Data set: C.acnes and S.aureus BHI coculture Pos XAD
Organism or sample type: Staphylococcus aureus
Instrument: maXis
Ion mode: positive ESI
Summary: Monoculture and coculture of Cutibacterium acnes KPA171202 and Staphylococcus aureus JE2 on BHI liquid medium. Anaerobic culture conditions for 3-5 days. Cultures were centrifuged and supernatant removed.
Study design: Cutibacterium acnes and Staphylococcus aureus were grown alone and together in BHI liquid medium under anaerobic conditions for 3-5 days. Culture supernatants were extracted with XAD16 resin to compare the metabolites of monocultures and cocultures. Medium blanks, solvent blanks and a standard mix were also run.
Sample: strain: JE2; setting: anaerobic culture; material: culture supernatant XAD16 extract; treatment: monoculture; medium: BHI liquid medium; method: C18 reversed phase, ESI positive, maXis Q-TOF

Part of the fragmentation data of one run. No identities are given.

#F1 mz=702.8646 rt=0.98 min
158.9637(31),175.1187(11),177.0619(11),191.0761(43),200.0395(22),207.0547(8),226.9509(100),228.9572(8),273.0919(14),345.1489(10),347.1658(15),359.1709(12),365.1016(11),373.1609(13),375.1594(9),375.1796(9),397.2282(11),416.1920(13),430.2000(26),431.1924(8),432.1844(8),454.1231(8),456.1454(9),529.2318(12),637.2994(8),676.3220(9),700.3029(16),701.2740(22)

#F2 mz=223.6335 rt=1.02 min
102.0522(7),110.0686(17),112.0823(12),116.0699(15),129.1010(100),130.0906(9),130.1013(14),134.0217(5),136.0466(5),139.0845(6),141.0656(14),155.0811(8),157.1042(6),158.0912(8),159.0756(16),168.0997(10),170.0694(7),175.1162(19),176.1201(6),177.1023(6),185.0994(12),194.1261(10),195.1113(16),197.1023(8),197.1268(5),201.0855(17),213.1232(16),222.1223(5)

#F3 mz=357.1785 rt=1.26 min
110.0700(13),115.0840(6),127.0844(20),129.0996(14),130.0845(17),143.0799(25),147.1115(15),155.0811(27),171.0747(20),175.1166(6),181.0954(100),182.0988(11),187.1065(96),188.1105(10),197.1008(6),203.1018(8),209.0904(47),209.1276(6),210.0950(6),213.1219(6),226.1533(6),244.1281(24),244.1635(15),268.1350(5),286.1490(20),310.1735(5),355.1965(69),357.1831(20)

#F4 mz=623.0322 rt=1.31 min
287.9468(4),289.9428(6),291.9380(4),331.9521(9),351.9586(8),353.9561(4),393.9696(19),395.9660(4),413.9761(15),415.9736(12),455.9867(19),457.9818(5),475.9943(20),477.9888(40),540.0054(94),541.0063(11),558.0162(32),623.0319(100)

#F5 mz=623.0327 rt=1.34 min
331.9522(11),333.9513(4),351.9599(6),353.9548(4),393.9700(20),395.9654(4),413.9763(13),415.9719(11),455.9874(17),457.9851(6),475.9932(18),477.9896(39),478.9799(4),540.0060(94),541.0083(11),558.0178(30),559.0179(4),623.0320(100)

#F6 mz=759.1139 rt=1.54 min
121.0635(30),138.0896(5),622.0292(100),623.0287(10)

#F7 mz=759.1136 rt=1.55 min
121.0633(54),138.0915(8),622.0295(100),623.0325(16)

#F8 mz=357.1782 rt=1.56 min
110.0689(21),112.0856(10),115.0867(14),116.0699(12),127.0837(21),129.0991(9),130.0451(7),130.0864(8),143.0789(21),153.1003(9),155.0799(25),171.0749(17),175.1134(7),181.0964(14),187.1064(100),188.1098(10),192.1229(7),199.1196(13),209.0914(22),225.0910(7),225.1733(8),226.1185(8),227.1069(13),228.1451(7),244.1328(26),269.1288(8),286.1484(23),357.1823(19)

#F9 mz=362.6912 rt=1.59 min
110.0705(68),112.0865(22),127.0853(19),129.1008(100),130.0478(37),141.0649(22),147.0752(47),155.0807(33),157.1059(24),159.0751(44),166.0591(20),169.1036(31),173.1273(70),175.1102(24),183.1136(21),186.1260(22),187.0706(39),187.1067(20),197.1018(47),214.1288(96),223.1543(28),227.1028(50),228.1313(19),244.1283(73),251.1504(27),263.0854(38),294.1562(24),311.1793(27)

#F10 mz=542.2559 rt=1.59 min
127.0853(32),129.1008(10),143.0801(8),147.0752(16),155.0806(40),171.0759(19),175.1175(5),186.1231(6),187.0692(7),187.1063(35),204.1316(9),226.1169(6),227.1012(10),228.0996(6),244.1278(100),245.1319(13),261.1536(9),268.1291(8),300.1204(5),301.1494(26),317.1430(6),357.1750(27),358.1793(5),374.2024(27),375.2060(5),389.1674(9),414.1974(28),415.1976(8)

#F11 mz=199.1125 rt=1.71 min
110.0698(100),111.0736(9),138.0648(5),156.0742(4),166.0600(7),178.1313(8),181.1083(5),190.1331(5),197.0912(9),197.1279(5)

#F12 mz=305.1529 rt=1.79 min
136.0740(24),185.0925(10),203.1018(10),209.1015(11),227.1130(100),228.1154(10),244.1397(69),245.1416(10)

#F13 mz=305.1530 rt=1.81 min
136.0741(25),138.0653(4),173.1283(10),185.0926(11),203.1018(10),209.1021(12),227.1129(100),228.1151(14),244.1395(72),245.1420(10)

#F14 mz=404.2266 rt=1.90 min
110.0683(17),120.0798(4),129.1009(9),130.0481(8),143.1154(5),147.0753(39),155.0853(6),156.0735(5),168.0791(4),181.1326(6),185.0928(5),186.0874(6),227.1026(25),231.1224(28),244.1289(100),245.1307(13),249.1314(7),266.1259(11),266.1592(16),294.1166(8),299.1727(6),305.1377(6),317.1919(5),323.1447(8),351.1381(10),363.2103(6),376.2081(5),394.2172(5)

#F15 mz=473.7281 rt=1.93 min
102.0500(8),110.0700(7),129.1002(28),143.0828(6),143.1156(100),159.0754(10),171.0737(13),171.1120(17),177.0872(31),186.1222(17),187.0697(8),187.1084(17),226.1157(13),227.0629(7),234.0839(14),244.0925(8),244.1275(8),245.1139(7),288.1576(12),299.1689(25),300.1715(7),302.0958(9),329.1486(8),388.6755(19),396.1898(7),414.2020(15),471.2143(10),471.2975(6)

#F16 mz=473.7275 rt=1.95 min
129.1000(41),143.0811(9),143.1164(100),155.0826(9),159.0755(10),171.0741(14),177.0856(43),186.1219(31),187.0726(9),187.1061(35),188.1037(10),197.0998(8),215.0994(14),226.1196(13),227.0643(8),244.0922(10),244.1317(8),245.1134(7),288.1145(7),288.1504(9),299.1704(36),301.1486(9),302.0930(8),351.1571(10),388.6732(25),389.1744(14),414.1960(14),471.2213(7)

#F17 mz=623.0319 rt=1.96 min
269.9342(5),289.9429(6),290.9302(4),331.9538(7),351.9601(10),353.9531(4),371.9650(4),373.9656(5),393.9694(18),395.9702(4),413.9756(12),415.9732(15),455.9876(18),457.9847(6),475.9941(19),477.9886(40),540.0061(94),541.0113(11),558.0136(29),623.0303(100)

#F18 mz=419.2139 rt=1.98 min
127.0839(10),129.0992(9),155.0799(21),159.0910(8),166.0517(8),169.1294(9),171.0766(16),175.1166(7),186.0918(11),187.1069(100),188.1118(15),197.1030(39),199.1061(10),203.0973(8),214.1289(24),228.1329(9),241.1256(9),244.1279(9),263.1062(30),268.1328(8),320.1264(12),356.2036(10),357.1747(12),358.1824(8),384.2007(36),385.2104(11),398.2005(12),417.2443(8)

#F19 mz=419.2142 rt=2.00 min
110.0703(8),127.0841(9),129.1013(9),141.1017(6),155.0801(31),171.0763(22),172.1060(9),175.1199(11),187.1065(100),188.1110(8),197.1008(35),199.1066(7),214.1281(22),215.1366(6),228.1309(9),241.1292(9),244.1291(15),263.1064(25),268.1291(15),320.1239(9),326.1625(6),327.1735(8),356.1987(7),357.1766(15),384.1983(40),385.1994(12),398.2020(8),417.2523(6)

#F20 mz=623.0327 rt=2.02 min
289.9431(6),331.9514(10),351.9584(7),393.9717(18),395.9668(5),413.9763(13),415.9694(11),455.9871(15),457.9863(7),475.9923(22),477.9886(33),478.9905(5),540.0054(100),541.0106(13),558.0181(29),623.0315(96)

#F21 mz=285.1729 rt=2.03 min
110.0692(47),112.0871(11),115.0872(8),120.0763(9),129.1006(16),147.1079(7),153.1007(14),156.0750(21),175.1123(9),181.0967(34),183.1487(50),185.1016(30),185.1626(15),189.1219(10),199.1119(8),201.1057(14),203.1022(56),204.1351(7),209.0970(7),209.1266(9),211.1434(16),229.1007(100),240.1334(9),251.1485(9),253.1652(83),254.1644(14),270.1915(17),282.1577(9)

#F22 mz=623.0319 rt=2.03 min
287.9488(4),289.9442(6),331.9521(10),351.9592(6),353.9542(4),393.9703(19),413.9748(14),415.9715(13),455.9887(16),457.9843(5),475.9936(18),477.9877(39),540.0053(97),541.0096(10),558.0162(30),559.0186(4),623.0320(100)

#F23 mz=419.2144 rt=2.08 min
112.0850(5),127.0856(14),129.1006(7),143.0812(5),155.0807(18),171.0748(21),175.1154(5),187.1067(100),188.1085(11),197.1017(46),198.1055(5),214.1281(28),226.1210(6),228.1350(16),240.1323(7),241.1312(9),244.1300(12),258.1543(5),263.1053(5),268.1290(10),327.1790(5),356.2018(11),357.1735(13),368.1994(5),379.1682(5),384.1989(37),385.2024(11),398.2039(8)

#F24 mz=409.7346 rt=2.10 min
127.0844(20),129.1010(94),130.0835(29),136.0744(26),147.1129(32),155.0808(28),173.1275(39),185.1006(12),187.1075(58),187.1443(12),197.1644(41),201.1201(16),209.0891(14),215.1410(11),226.1165(15),227.1105(21),233.1288(32),244.1294(33),262.1401(100),263.1446(22),294.1432(33),338.1693(34),339.1733(16),365.1798(45),368.2073(13),377.1630(59),378.1676(12),408.1818(17)

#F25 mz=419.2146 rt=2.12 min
127.0857(9),129.1012(13),143.0799(7),155.0806(16),157.1324(4),171.0747(17),187.1063(100),188.1085(8),197.1026(56),198.1062(7),203.1006(5),214.1283(25),226.1217(4),228.1322(15),231.0953(5),241.1300(11),244.1279(8),268.1284(6),311.1824(5),327.1841(5),356.2039(12),357.1756(12),368.1980(4),381.1763(5),384.1972(48),385.1998(8),396.1976(5),398.2039(9)

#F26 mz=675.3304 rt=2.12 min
112.0855(2),140.0805(2),157.1071(2),199.1064(1),215.1387(2),226.1182(2),227.1012(3),241.1287(11),242.1321(2),243.1334(2),244.1301(1),259.0919(2),269.1237(7),286.1499(3),371.2414(1),382.2064(2),399.2351(1),483.2562(1),500.2848(2),511.2497(2),528.2789(4),529.2637(4),530.2680(1),546.2881(11),547.2892(2),658.3043(13),659.3059(4),675.3306(100)

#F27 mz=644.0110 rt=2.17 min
129.1001(13),143.1153(6),147.1110(7),171.0756(15),175.1183(19),187.1064(7),199.1088(7),226.1523(16),238.1183(9),244.1642(100),245.1661(9),263.1052(6),266.1141(14),300.1147(13),309.1541(9),315.2002(9),317.1446(6),330.1097(58),331.1150(9),414.2036(7),457.2028(48),458.2048(6),474.2285(7),486.2180(17),488.1990(11),580.3083(46),581.3085(11),644.0085(17)

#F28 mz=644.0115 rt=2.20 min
110.0712(9),127.0842(8),129.1039(7),171.0730(12),175.1192(33),187.0701(7),226.1547(13),244.1283(7),244.1642(100),245.1685(15),263.1044(11),269.1231(6),272.1255(7),287.1340(9),300.1158(19),315.2028(6),317.1472(11),330.1089(47),344.1559(10),414.1997(12),457.2042(62),458.1997(10),474.2289(20),486.2142(10),488.2005(24),580.3096(44),581.3142(14),644.0081(14)

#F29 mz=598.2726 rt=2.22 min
129.1012(11),141.0644(17),147.0767(20),159.0751(28),171.0757(12),187.0685(27),227.1006(17),240.1346(28),242.1460(8),244.1298(100),245.0774(10),245.1328(15),262.1039(28),301.1471(15),321.1950(15),329.1571(17),339.2032(28),361.1734(14),414.1996(33),430.2283(24),446.1897(10),453.2429(11),454.2312(9),511.2511(26),515.2211(37),516.2233(16),583.2780(8),598.2739(24)

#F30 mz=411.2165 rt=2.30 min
127.0843(11),136.0755(4),139.0867(6),155.0806(15),171.0740(7),187.1068(100),188.1081(9),219.1325(6),228.1323(10),233.1340(9),237.1336(4),244.1292(12),245.1332(5),268.1276(7),283.1871(7),294.1531(6),311.1814(15),323.1765(5),325.1494(5),339.1776(6),340.2094(8),341.2087(4),357.1768(4),368.2034(24),369.2070(4),380.1998(5),380.2376(6)

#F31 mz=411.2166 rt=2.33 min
127.0851(14),129.1005(5),155.0802(13),187.1065(100),188.1080(8),219.1339(6),228.1333(14),233.1315(8),244.1294(10),245.1309(4),294.1559(8),311.1807(16),312.1873(5),323.1801(4),340.2090(7),357.1745(5),368.2036(26),369.2094(4),380.2028(5)

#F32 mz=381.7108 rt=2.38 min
110.0702(4),119.0472(5),129.0665(4),129.1001(32),136.0742(100),137.0764(7),146.0912(5),147.0425(11),173.1273(4),181.0961(20),202.0833(4),211.1174(4),215.1378(45),239.1131(10),239.1470(18),240.0943(7),240.1328(19),257.1227(4),343.2359(5),351.1669(6),367.2089(8)

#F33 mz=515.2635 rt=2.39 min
110.0689(60),129.0997(29),130.0893(8),147.1108(25),155.0906(8),175.1191(7),181.0957(5),203.0782(7),217.1333(10),226.1533(17),227.1479(6),244.1283(17),244.1646(100),245.1256(7),245.1682(11),248.1473(8),266.1595(32),267.0759(9),268.0771(5),320.1469(5),377.1930(11),395.2045(10),433.1741(5),478.2421(14),479.2434(5),488.2844(5),489.2939(5),515.2667(22)

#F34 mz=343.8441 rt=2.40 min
110.0700(100),111.0736(7),115.0842(5),120.0797(16),129.1002(27),130.0853(20),147.1114(23),155.0919(10),184.1075(8),185.1632(8),217.1319(30),226.1255(8),226.1544(14),240.1265(21),244.1652(75),245.1272(10),245.1672(11),248.1483(10),249.1340(6),266.1610(20),268.1278(6),274.1526(10),288.1497(20),313.1850(8),320.1503(6),323.1731(6),341.1818(24),342.1824(5)

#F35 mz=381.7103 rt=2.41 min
119.0482(5),129.1008(32),136.0742(100),137.0771(6),147.0435(11),181.0959(22),202.0861(4),211.1174(5),215.1380(49),239.1128(7),239.1492(22),240.0985(5),240.1333(25),292.1291(6),343.2329(7),351.1671(4),367.2079(7)

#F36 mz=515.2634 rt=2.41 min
110.0695(55),111.0748(5),129.1002(31),130.0837(5),147.1115(18),155.0828(5),217.1321(13),226.1541(29),227.1408(6),240.1305(6),244.1637(100),245.1316(8),245.1642(8),248.1495(8),266.1587(19),277.0815(5),288.1485(6),341.1867(6),347.6848(5),377.1917(13),379.6883(9),391.2354(5),395.2064(10),478.2369(9),479.2370(6),483.2676(6),488.2893(8),515.2636(13)

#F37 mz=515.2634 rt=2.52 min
110.0695(60),129.1008(21),130.0854(5),147.1109(19),155.0905(7),166.0842(5),217.1320(17),226.1544(21),240.1268(5),244.1276(6),244.1647(100),245.1296(5),245.1666(13),248.1501(7),266.1600(26),277.0853(6),288.1527(8),341.1811(4),347.6843(6),377.1918(9),379.6878(12),391.2331(4),395.2029(12),478.2381(8),483.2654(13),483.7657(6),488.2857(8),515.2621(27)

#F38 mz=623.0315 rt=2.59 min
269.9335(4),289.9421(7),290.9285(4),329.9603(5),331.9548(10),351.9585(7),353.9539(4),393.9693(16),413.9742(13),415.9723(14),455.9872(18),457.9857(6),475.9944(21),477.9886(43),540.0061(100),541.0065(11),558.0167(29),623.0316(98)

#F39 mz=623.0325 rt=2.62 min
125.9898(4),269.9372(4),287.9428(4),289.9441(6),291.9372(5),331.9530(14),333.9482(4),351.9586(8),353.9529(4),373.9637(4),393.9710(19),413.9760(16),415.9693(15),455.9869(16),457.9796(5),475.9918(21),477.9886(41),478.9863(5),540.0054(92),541.0096(12),558.0158(32),623.0306(100)

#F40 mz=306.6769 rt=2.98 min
110.0724(19),120.0789(21),127.0844(45),129.0996(38),143.0802(54),143.1158(45),153.1012(16),155.0795(34),157.1074(16),158.0926(23),169.1108(21),171.0747(46),175.1184(100),181.0957(62),183.1481(13),185.0974(20),197.1030(23),215.1192(18),223.1503(13),231.1223(22),241.1566(19),244.1633(38),255.1429(39),268.1787(23),269.1613(17),271.1753(13),272.1708(33),284.1638(14)

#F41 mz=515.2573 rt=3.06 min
110.0699(8),129.0993(7),155.0820(13),186.1238(13),205.0810(6),211.1426(18),244.1661(11),253.1646(7),266.1605(5),267.0773(10),268.0790(5),270.1916(100),271.1932(19),302.1352(58),303.1352(8)

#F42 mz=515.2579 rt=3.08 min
110.0686(7),127.0842(7),129.1017(11),155.0820(11),171.0770(5),186.1222(14),205.0819(6),211.1428(15),226.1535(5),244.1635(16),267.0781(13),268.0766(6),270.1912(100),271.1939(12),302.1335(64),303.1381(8),313.1496(7),513.2718(6)

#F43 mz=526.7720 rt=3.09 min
110.0699(18),129.1010(6),166.0514(6),203.1015(100),204.1095(7),223.1545(34),224.1610(5),226.1232(5),240.1307(8),244.1265(4),244.1648(15),251.1469(23),279.1333(7),280.1355(4),341.2180(24),342.2258(8),361.1912(9),379.2108(4),501.2296(4),507.3016(8),526.7772(7)

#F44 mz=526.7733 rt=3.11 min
110.0695(20),155.0809(4),166.0535(4),178.1343(7),181.0947(4),187.1088(5),203.1011(100),204.1048(11),223.1548(37),224.1565(6),226.1182(5),239.1472(5),240.1335(10),242.1461(5),244.1669(12),251.1490(17),279.1356(8),280.1405(5),341.2169(29),342.2202(5),361.1988(12),379.2045(6)

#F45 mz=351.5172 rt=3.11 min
110.0694(100),120.0797(19),129.1004(47),136.0782(15),138.0670(15),143.0791(18),146.0941(11),153.0687(11),156.0760(12),171.0779(15),178.1315(47),187.1044(29),193.1028(11),194.0886(12),198.1278(14),203.1009(30),211.1395(11),217.1363(13),223.1531(100),224.1582(13),239.1128(12),240.1292(20),242.1498(13),251.1482(68),294.1757(13),302.1580(12),320.1736(12),338.1745(12)

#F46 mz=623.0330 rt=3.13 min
269.9351(4),289.9409(5),290.9262(5),331.9539(13),351.9600(8),353.9584(6),373.9655(5),393.9709(21),395.9668(5),413.9771(15),415.9729(16),455.9879(18),457.9833(6),475.9963(21),477.9877(37),540.0071(100),541.0058(16),558.0180(30),559.0131(4),623.0313(99)

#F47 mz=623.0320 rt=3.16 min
274.9321(4),289.9425(6),329.9573(6),331.9519(8),351.9586(9),353.9548(4),393.9695(24),413.9756(12),415.9702(15),455.9877(19),457.9842(6),475.9926(18),477.9889(46),478.9886(7),540.0062(100),541.0061(12),558.0187(31),559.0282(5),623.0320(99)

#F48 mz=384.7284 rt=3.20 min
110.0708(82),118.0828(42),120.0824(12),129.1004(27),130.0525(15),136.0742(22),143.1156(35),147.0737(11),155.0835(14),156.0780(20),157.1068(15),171.0805(11),182.0809(18),183.1495(31),187.1056(21),195.0858(14),195.1086(11),203.1005(11),211.1431(36),213.0951(11),227.1036(22),231.1219(91),232.1269(27),237.1322(12),244.1280(14),266.1240(19),270.1914(100),271.1864(28)

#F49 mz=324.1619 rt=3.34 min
178.0886(9),183.1474(8),200.1491(10),210.0879(10),213.0862(8),229.1530(9),255.1078(6),269.1593(6),271.1498(6),272.1338(100),273.1373(13),292.1627(7)

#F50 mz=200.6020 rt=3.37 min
103.0525(18),110.0700(100),111.0733(8),120.0792(99),121.0833(8),162.1018(19),166.0613(4)

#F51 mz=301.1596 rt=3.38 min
113.0675(5),120.0793(4),129.0994(6),200.1049(5),217.1325(23),244.1341(6),245.1276(100),272.1360(4),287.1487(9)
